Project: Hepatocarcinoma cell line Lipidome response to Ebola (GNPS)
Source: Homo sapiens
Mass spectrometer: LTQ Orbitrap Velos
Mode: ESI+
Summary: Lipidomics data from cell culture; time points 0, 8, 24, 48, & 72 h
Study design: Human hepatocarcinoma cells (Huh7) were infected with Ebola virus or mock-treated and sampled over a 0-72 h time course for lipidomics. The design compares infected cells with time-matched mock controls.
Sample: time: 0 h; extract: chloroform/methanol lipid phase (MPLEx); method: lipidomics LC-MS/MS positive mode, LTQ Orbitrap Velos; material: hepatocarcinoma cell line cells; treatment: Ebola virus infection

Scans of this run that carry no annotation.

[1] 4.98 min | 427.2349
mz;Intensity (%)
123.004;12
137.067;15
181.184;10
185.091;24
203.213;12
237.109;14
253.092;10
255.232;11
269.228;16
295.202;23
297.159;24
313.193;12
315.150;50
323.226;11
339.147;24
353.266;15
367.251;31
381.291;23
391.311;14
408.241;13
409.286;100
410.357;21

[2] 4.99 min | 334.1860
mz;Intensity (%)
97.063;36
99.136;20
101.094;24
109.132;21
111.146;14
113.151;17
114.948;14
131.025;10
139.102;7
141.130;16
149.139;14
167.133;18
169.133;26
215.225;13
257.182;7
259.066;8
274.255;16
288.203;8
289.171;8
298.327;17
316.217;65
317.255;100

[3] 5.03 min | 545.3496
mz;Intensity (%)
239.121;9
297.132;11
319.191;10
327.234;9
341.287;15
355.249;15
357.250;10
371.297;13
415.345;23
429.255;9
445.044;9
447.460;10
455.264;9
457.374;10
469.443;13
485.165;19
487.392;9
509.457;24
510.369;29
526.467;16
527.432;100
528.415;57

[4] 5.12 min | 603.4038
mz;Intensity (%)
215.200;3
259.254;3
459.320;3
545.365;47
585.425;100
586.452;59

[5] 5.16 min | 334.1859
mz;Intensity (%)
97.110;33
99.060;27
101.085;25
111.123;18
113.000;29
115.063;39
123.126;22
131.012;12
149.089;38
157.041;16
161.154;10
169.026;35
171.018;36
186.900;10
204.225;22
217.119;10
271.136;13
274.253;14
299.107;14
306.151;14
316.233;89
317.128;100

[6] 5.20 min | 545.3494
mz;Intensity (%)
253.297;12
255.248;15
265.180;13
281.129;12
283.230;18
311.237;13
357.271;12
401.279;12
440.261;13
457.528;12
469.408;33
471.431;13
485.407;23
487.285;14
489.244;34
492.219;18
503.325;13
509.323;12
510.421;27
526.910;41
527.515;100
528.433;48

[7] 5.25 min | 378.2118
mz;Intensity (%)
97.070;37
99.046;85
111.136;54
113.142;38
115.132;79
123.118;49
129.173;13
137.173;25
139.119;19
141.186;50
142.028;15
157.148;42
231.071;19
248.184;35
289.230;14
318.213;20
319.119;13
322.198;28
342.224;15
359.395;32
360.281;100
361.350;75

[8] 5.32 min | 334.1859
mz;Intensity (%)
99.134;22
101.053;29
111.097;9
113.131;16
125.135;6
127.113;7
149.068;22
157.099;20
164.078;8
167.107;19
169.152;38
171.117;38
218.250;6
235.996;6
257.138;7
271.260;7
274.252;20
288.327;6
298.362;10
299.170;19
316.315;86
317.267;100

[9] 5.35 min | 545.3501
mz;Intensity (%)
211.174;18
235.186;17
237.227;15
287.174;13
328.361;19
333.132;15
355.959;24
357.257;30
389.211;17
407.380;27
415.104;35
417.269;23
443.487;36
451.316;24
457.286;45
469.372;29
480.390;18
485.279;19
501.207;28
510.377;39
527.396;100
528.292;55

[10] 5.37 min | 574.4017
mz;Intensity (%)
123.149;6
265.274;6
267.097;5
295.293;5
327.380;6
401.239;8
405.214;5
442.290;5
443.269;9
444.431;11
481.185;6
487.380;6
497.437;16
511.375;6
515.542;5
517.342;5
523.347;8
537.537;7
539.285;55
555.512;22
556.430;67
557.429;100

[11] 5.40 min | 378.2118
mz;Intensity (%)
95.079;17
99.021;42
101.122;21
109.107;13
111.041;18
113.046;23
115.097;64
123.138;32
125.131;16
141.093;27
155.077;14
156.997;48
191.211;13
248.148;27
289.228;16
320.101;15
321.177;28
322.110;26
343.300;14
359.337;40
360.288;100
361.312;69

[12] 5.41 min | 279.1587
mz;Intensity (%)
95.085;9
109.101;15
121.102;12
123.080;12
123.117;10
135.117;11
137.096;36
139.112;12
149.024;100
149.134;8
151.112;11
163.111;8
177.126;9
191.105;8
193.159;10
219.138;9
219.174;12
243.140;9
261.148;10
261.186;12
261.222;19
279.158;87

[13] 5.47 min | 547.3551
mz;Intensity (%)
303.206;4
311.372;6
361.428;10
362.379;29
417.356;22
431.381;5
433.439;4
447.247;10
459.330;8
471.519;6
487.268;29
488.351;7
489.307;7
491.258;4
503.450;9
511.466;9
512.377;17
515.347;7
524.960;4
528.811;26
529.478;100
530.409;35

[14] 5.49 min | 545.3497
mz;Intensity (%)
129.113;20
139.065;27
145.150;18
238.277;18
263.279;20
269.269;18
283.257;31
287.125;26
328.289;19
341.276;22
351.185;30
355.216;43
372.427;24
384.415;20
415.189;25
468.710;21
471.361;24
487.438;29
509.411;21
527.437;53
528.473;100
536.276;37

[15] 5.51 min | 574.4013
mz;Intensity (%)
123.070;4
137.090;8
169.110;5
209.064;4
221.206;4
269.307;7
295.203;5
311.158;4
327.213;7
383.167;4
401.149;7
416.332;4
425.151;4
443.314;7
487.489;9
497.454;5
516.412;4
537.533;5
539.326;40
555.598;22
556.508;100
557.393;71

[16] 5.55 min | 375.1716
mz;Intensity (%)
263.047;28
319.110;99
375.173;100

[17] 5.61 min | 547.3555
mz;Intensity (%)
137.153;6
311.140;7
333.287;6
341.266;8
343.162;8
345.181;6
357.244;8
361.428;9
362.341;25
415.249;5
417.291;9
431.330;7
432.845;6
443.320;6
487.177;29
488.284;17
489.337;10
501.448;8
511.347;9
528.577;21
529.385;100
530.414;36

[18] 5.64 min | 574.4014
mz;Intensity (%)
153.144;9
165.144;8
179.195;12
195.148;10
269.227;14
271.185;6
325.283;13
401.182;8
441.263;6
442.834;8
446.254;11
487.386;27
497.264;6
511.407;9
513.372;10
516.384;10
521.351;9
538.665;26
539.434;41
555.533;31
556.410;75
557.348;100

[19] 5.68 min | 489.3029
mz;Intensity (%)
107.944;4
159.874;5
195.771;3
213.972;4
258.896;4
264.806;4
320.113;8
321.113;6
375.171;11
376.176;60
377.179;100
432.236;10
433.241;38
489.308;20

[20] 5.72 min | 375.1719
mz;Intensity (%)
263.047;60
319.110;100
375.173;45

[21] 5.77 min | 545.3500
mz;Intensity (%)
254.188;23
267.261;14
269.122;16
295.174;28
301.149;24
317.184;17
353.274;13
355.386;17
372.275;25
383.187;24
385.272;19
415.474;38
457.169;53
485.273;55
487.086;12
497.726;21
500.414;19
509.583;26
510.489;14
514.341;27
527.454;100
528.464;48

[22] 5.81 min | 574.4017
mz;Intensity (%)
123.059;7
139.072;7
239.284;9
253.229;11
265.279;7
297.322;13
311.259;8
313.306;6
319.217;9
329.293;6
401.235;6
432.368;8
444.537;17
481.277;9
486.729;6
487.484;10
497.272;15
513.555;8
538.450;9
539.359;77
556.284;59
557.352;100

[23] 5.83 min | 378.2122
mz;Intensity (%)
97.065;56
99.039;63
101.057;27
109.123;14
111.148;32
113.061;40
115.087;58
123.159;19
139.148;13
141.043;29
153.187;11
157.136;24
231.166;21
248.171;36
318.294;18
321.175;41
322.198;41
331.147;11
343.191;20
359.378;40
360.285;100
361.270;55

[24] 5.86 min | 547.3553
mz;Intensity (%)
227.097;5
341.246;6
343.190;7
361.375;9
401.494;5
417.311;18
447.253;7
459.417;9
473.348;9
475.068;8
485.270;6
487.355;24
488.392;7
489.323;8
503.427;6
511.485;9
512.385;6
515.293;5
528.571;19
529.375;100
530.501;54
538.551;16

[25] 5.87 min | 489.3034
mz;Intensity (%)
95.915;4
224.224;5
235.118;5
244.892;4
249.030;6
294.230;4
321.115;8
337.980;5
375.170;12
376.176;56
377.179;100
412.318;4
432.239;9
433.241;35
440.844;5

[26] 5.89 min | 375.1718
mz;Intensity (%)
263.047;46
319.110;100
375.173;60

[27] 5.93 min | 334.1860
mz;Intensity (%)
95.124;9
97.076;37
99.136;23
111.084;18
113.119;23
115.107;36
149.142;12
157.093;30
167.152;13
169.203;28
171.157;27
204.186;12
227.196;8
247.309;8
257.242;9
274.227;14
288.305;12
299.025;20
306.337;10
316.245;87
317.200;100
318.082;9

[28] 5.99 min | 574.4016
mz;Intensity (%)
123.109;12
151.195;11
191.149;15
251.096;11
255.180;11
269.246;11
309.264;11
401.297;14
444.416;15
479.247;13
487.349;26
491.735;10
497.404;20
499.145;12
512.482;12
514.503;12
521.582;14
523.129;16
539.422;99
555.617;33
556.496;89
557.350;100

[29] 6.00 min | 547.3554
mz;Intensity (%)
265.015;6
357.244;8
373.146;7
405.234;15
417.289;7
431.302;8
433.276;10
459.261;22
473.206;7
475.185;7
487.330;50
488.343;10
489.288;16
501.497;11
503.313;17
511.502;15
512.417;13
528.516;13
529.464;100
530.353;87
538.226;16
538.953;22

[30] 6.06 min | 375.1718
mz;Intensity (%)
263.047;50
319.110;100
320.114;2
375.173;63

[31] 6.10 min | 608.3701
mz;Intensity (%)
248.114;9
270.869;10
404.387;10
435.197;9
443.199;9
477.406;11
478.364;25
491.431;9
519.371;10
520.460;13
545.641;16
547.336;24
548.422;18
549.378;29
550.310;12
552.341;9
565.478;9
571.839;14
573.497;22
589.555;39
590.481;64
591.364;100

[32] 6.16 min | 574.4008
mz;Intensity (%)
179.954;11
237.105;11
255.118;15
306.255;12
337.148;12
341.142;24
381.442;19
389.339;12
400.990;16
487.218;16
488.354;35
497.349;28
502.353;10
511.369;10
515.563;11
521.436;13
523.546;9
539.372;38
540.207;14
555.675;10
556.419;9
557.355;100

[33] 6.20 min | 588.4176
mz;Intensity (%)
123.090;7
181.227;8
239.281;9
255.188;6
267.128;9
325.366;7
369.249;8
400.469;8
415.465;9
458.458;10
467.300;7
500.419;7
511.536;6
529.492;10
530.477;9
535.362;14
537.474;14
542.780;9
553.355;53
569.400;17
570.545;52
571.438;100

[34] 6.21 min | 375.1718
mz;Intensity (%)
263.047;46
319.110;100
375.173;60

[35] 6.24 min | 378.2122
mz;Intensity (%)
97.125;45
99.051;53
101.091;31
111.135;19
113.146;41
115.128;41
123.072;25
141.131;32
157.121;39
159.033;12
192.108;12
243.227;12
248.108;75
318.239;13
320.277;15
321.251;41
322.181;29
341.695;11
343.338;12
359.401;39
360.366;100
361.226;50

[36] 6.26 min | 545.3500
mz;Intensity (%)
258.278;12
264.252;18
326.907;16
354.191;11
364.307;10
378.351;16
385.271;24
387.423;17
413.356;20
415.424;10
416.043;15
425.125;11
435.322;13
443.153;12
485.561;45
487.094;28
500.219;11
501.412;14
509.543;21
510.531;10
527.383;100
528.392;32

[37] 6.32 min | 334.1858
mz;Intensity (%)
95.132;9
97.073;22
101.116;28
111.014;9
115.143;20
127.097;8
131.083;6
141.110;8
149.037;13
157.086;7
167.108;8
169.179;23
171.013;34
188.150;6
204.213;14
212.213;6
257.295;8
259.227;10
276.268;13
299.250;15
316.303;100
317.271;81

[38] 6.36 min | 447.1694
mz;Intensity (%)
115.925;3
127.935;3
147.118;7
161.036;100
162.040;47
179.047;36
180.050;10
259.013;58
260.016;9
335.045;33
336.048;58
391.107;18
392.111;86
447.169;41

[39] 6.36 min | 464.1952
mz;Intensity (%)
97.065;100
99.044;90
101.060;51
101.134;31
111.080;45
113.059;64
115.075;86
123.081;99
126.016;26
131.070;36
141.091;34
164.107;34
190.213;28
208.820;27
246.251;29
250.870;28
255.733;29
255.782;28
275.254;25
375.290;28
438.174;30
445.372;52

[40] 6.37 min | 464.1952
mz;Intensity (%)
99.008;7
109.089;8
113.092;8
157.051;14
293.291;5
333.242;6
334.243;11
349.343;7
350.230;6
375.309;11
387.355;6
404.337;12
405.345;11
406.268;7
408.107;6
419.341;9
427.363;12
428.425;14
429.318;23
445.387;80
446.486;82
447.232;100

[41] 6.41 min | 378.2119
mz;Intensity (%)
97.136;26
101.118;28
109.108;13
115.061;34
123.121;34
131.167;13
141.121;20
155.161;15
157.165;25
159.186;7
168.953;8
231.248;12
248.194;36
290.301;11
315.299;10
318.247;16
332.308;9
342.332;11
343.384;13
359.385;29
360.340;100
361.194;33

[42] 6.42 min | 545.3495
mz;Intensity (%)
311.208;5
340.267;5
341.202;8
355.313;10
357.178;6
371.308;8
415.294;12
441.342;11
451.408;6
457.288;12
468.359;6
469.245;14
471.404;10
485.349;44
487.439;12
499.510;10
501.506;5
509.747;13
510.460;22
526.489;17
527.388;82
528.474;100

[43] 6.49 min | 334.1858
mz;Intensity (%)
97.097;24
99.071;16
101.139;11
109.080;11
113.036;13
115.003;30
125.099;8
141.131;11
149.128;14
157.045;14
167.120;11
169.118;40
171.172;13
204.148;12
242.964;11
271.213;8
274.110;13
298.186;15
299.158;21
306.207;12
316.247;99
317.242;100

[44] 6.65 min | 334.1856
mz;Intensity (%)
97.041;24
99.015;17
101.087;17
109.144;11
111.125;20
113.136;12
115.141;11
119.113;9
123.115;16
141.180;15
149.114;11
155.130;16
167.182;11
169.147;32
171.177;18
215.086;10
276.289;11
298.281;11
299.221;15
315.358;12
316.263;98
317.176;100

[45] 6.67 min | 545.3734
mz;Intensity (%)
184.081;11
485.342;23
526.421;6
527.579;14
528.377;100

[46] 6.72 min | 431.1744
mz;Intensity (%)
159.080;5
213.148;3
215.159;14
223.039;5
241.229;13
243.135;6
271.190;33
279.129;18
311.349;2
319.052;17
335.197;94
353.201;7
371.111;2
375.131;100
395.225;3
412.345;3
413.352;19
414.393;5

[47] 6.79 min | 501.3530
mz;Intensity (%)
441.337;9
483.556;13
484.407;100

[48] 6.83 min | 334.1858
mz;Intensity (%)
119.086;100
120.089;68
121.092;3
212.238;27
213.241;43
214.244;4
215.257;2

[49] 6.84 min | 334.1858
mz;Intensity (%)
97.088;8
99.085;8
113.112;6
115.126;6
120.116;49
121.116;4
123.101;5
149.123;4
155.146;5
157.093;4
171.135;5
204.201;5
212.233;68
213.256;100
214.272;25
216.169;3
274.246;7
281.227;3
298.369;4
299.204;5
316.212;39
317.256;39

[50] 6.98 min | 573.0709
mz;Intensity (%)
123.127;7
253.132;10
311.235;8
327.383;18
369.262;8
383.285;7
387.321;8
425.266;8
442.373;7
443.256;10
485.322;11
495.509;7
497.467;8
513.400;9
517.046;17
519.430;10
537.376;17
538.494;7
554.339;29
555.446;100
556.467;16
563.868;10

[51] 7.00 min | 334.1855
mz;Intensity (%)
119.086;100
120.089;68
121.092;3
212.237;26
213.241;37
214.243;5

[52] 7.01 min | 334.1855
mz;Intensity (%)
99.138;13
109.081;7
113.086;12
120.136;38
124.085;5
131.095;6
139.094;3
149.136;13
157.073;6
169.180;7
179.103;4
201.212;4
213.253;100
216.248;4
256.239;3
257.208;7
274.241;9
290.230;5
299.304;7
306.335;6
316.252;55
317.199;49

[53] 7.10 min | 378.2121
mz;Intensity (%)
85.095;10
97.113;26
99.037;39
101.095;15
111.076;26
113.095;24
115.024;20
137.121;11
139.162;8
141.082;18
142.122;8
155.043;14
157.087;19
231.001;9
248.196;21
289.355;17
320.262;13
343.256;11
359.332;33
360.308;100
361.278;33
363.257;8

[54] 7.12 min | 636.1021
mz;Intensity (%)
184.200;6
363.311;5
391.261;6
405.483;5
463.494;6
504.405;5
505.482;6
506.451;6
521.283;6
547.516;9
551.350;5
561.493;6
573.554;10
575.535;16
576.507;9
577.520;8
578.466;8
589.603;5
591.672;5
617.543;34
618.517;75
619.350;100

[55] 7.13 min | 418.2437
mz;Intensity (%)
123.140;6
165.192;4
191.174;6
207.168;4
279.322;4
289.160;5
291.362;5
293.278;6
305.330;5
317.338;4
319.281;4
331.379;28
345.232;6
359.267;10
361.296;12
363.251;81
373.356;9
375.295;7
383.366;11
400.447;11
401.385;100
402.313;15

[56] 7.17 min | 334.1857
mz;Intensity (%)
91.054;2
119.086;100
120.089;67
121.092;4
136.112;4
137.115;3
212.238;20
213.241;35
214.241;2
215.257;3
241.273;2
316.193;2

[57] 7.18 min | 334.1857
mz;Intensity (%)
109.129;6
113.117;9
115.153;6
119.139;78
120.062;74
123.162;5
131.175;5
137.156;4
141.135;4
149.151;5
167.164;5
171.156;8
195.204;5
212.264;49
213.261;100
215.264;30
274.229;7
298.296;4
299.314;4
315.266;6
316.235;30
317.183;49

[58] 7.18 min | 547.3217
mz;Intensity (%)
97.065;3
109.101;4
121.101;3
123.081;2
124.999;2
133.086;4
165.091;2
184.074;100
185.077;17
261.043;2
262.047;3
279.054;4
280.058;4
459.383;5
485.438;2

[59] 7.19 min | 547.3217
mz;Intensity (%)
184.064;58
185.071;5
311.323;4
405.325;3
417.307;8
433.355;2
443.345;3
447.472;3
459.399;12
471.262;3
473.450;3
485.414;8
487.372;16
489.342;11
490.327;2
501.404;5
503.402;4
511.340;9
512.369;4
528.445;43
529.437;100
530.387;26

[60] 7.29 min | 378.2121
mz;Intensity (%)
99.133;62
101.100;44
109.135;15
111.056;27
113.099;28
115.098;48
122.985;37
141.083;30
155.186;13
157.077;32
164.194;12
231.191;13
248.197;31
289.360;15
290.293;22
318.236;16
332.206;14
334.202;11
343.199;17
359.298;34
360.247;100
361.193;62

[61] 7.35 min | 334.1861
mz;Intensity (%)
119.086;100
120.089;72
121.092;3
212.238;20
213.241;29
214.256;2
215.257;4

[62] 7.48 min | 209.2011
mz;Intensity (%)
139.180;2
149.053;84
151.142;8
153.098;3
166.999;57
181.155;3
182.236;8
191.024;100

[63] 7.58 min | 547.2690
mz;Intensity (%)
163.124;5
184.201;24
236.882;4
291.300;7
311.288;3
325.233;5
357.293;6
417.499;4
425.469;3
433.274;9
438.770;5
459.439;13
487.414;15
488.375;5
491.462;5
511.858;8
512.549;4
528.513;31
529.513;100
530.486;24
537.907;4
538.733;4
